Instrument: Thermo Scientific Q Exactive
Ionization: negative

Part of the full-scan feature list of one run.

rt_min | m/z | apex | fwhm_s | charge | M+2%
15.33 | 616.495 | 5.8e5 | 7 | - | -
15.33 | 732.014 | 5.6e5 | 8 | 1 | -
15.33 | 569.005 | 5.5e5 | 3 | - | -
15.33 | 703.011 | 5.0e5 | 2 | - | -
15.33 | 780.501 | 4.6e5 | 3 | - | -
15.33 | 836.976 | 4.3e5 | 5 | - | -
15.33 | 487.001 | 3.9e5 | 4 | - | -
15.33 | 703.512 | 1.7e5 | 5 | - | -
15.33 | 97.026 | 1.5e5 | 11 | - | -
15.33 | 554.013 | 1.4e5 | 2 | - | -
15.33 | 85.595 | 1.2e5 | 4 | - | -
15.34 | 486.006 | 8.5e5 | 5 | - | -
15.34 | 650.011 | 6.2e5 | 4 | - | -
15.34 | 727.479 | 3.1e5 | 3 | - | -
15.34 | 155.032 | 3.0e5 | 2 | - | -
15.34 | 673.027 | 2.7e5 | 4 | - | -
15.34 | 694.003 | 2.7e5 | 4 | - | -
15.34 | 763.985 | 1.2e5 | 2 | - | -
15.34 | 903.504 | 3.4e5 | 2 | - | -
15.34 | 928.030 | 3.3e5 | 4 | - | -
15.34 | 832.981 | 2.4e5 | 2 | - | -
15.34 | 809.482 | 2.2e5 | 2 | - | -
15.35 | 895.016 | 8.4e5 | 5 | 1 | -
15.35 | 635.013 | 6.0e5 | 5 | - | -
15.35 | 322.000 | 4.6e5 | 5 | - | -
15.35 | 632.519 | 2.8e5 | 2 | - | -
15.35 | 858.010 | 2.6e5 | 5 | - | -
15.35 | 534.492 | 2.5e5 | 4 | - | -
15.35 | 785.515 | 2.5e5 | 2 | - | -
15.35 | 575.996 | 9.4e5 | 53 | - | -
15.35 | 568.009 | 8.7e5 | 4 | - | -
15.35 | 469.346 | 7.1e5 | 2 | - | -
15.35 | 657.496 | 5.7e5 | 4 | - | -
15.35 | 805.026 | 4.9e5 | 3 | - | -
15.35 | 390.000 | 4.3e5 | 3 | - | -
15.35 | 977.018 | 4.0e5 | 5 | - | -
15.35 | 651.009 | 3.9e5 | 2 | - | -
15.35 | 814.017 | 3.7e5 | 3 | - | -
15.35 | 389.290 | 3.5e5 | 22 | - | -
15.35 | 776.007 | 3.4e5 | 5 | - | -
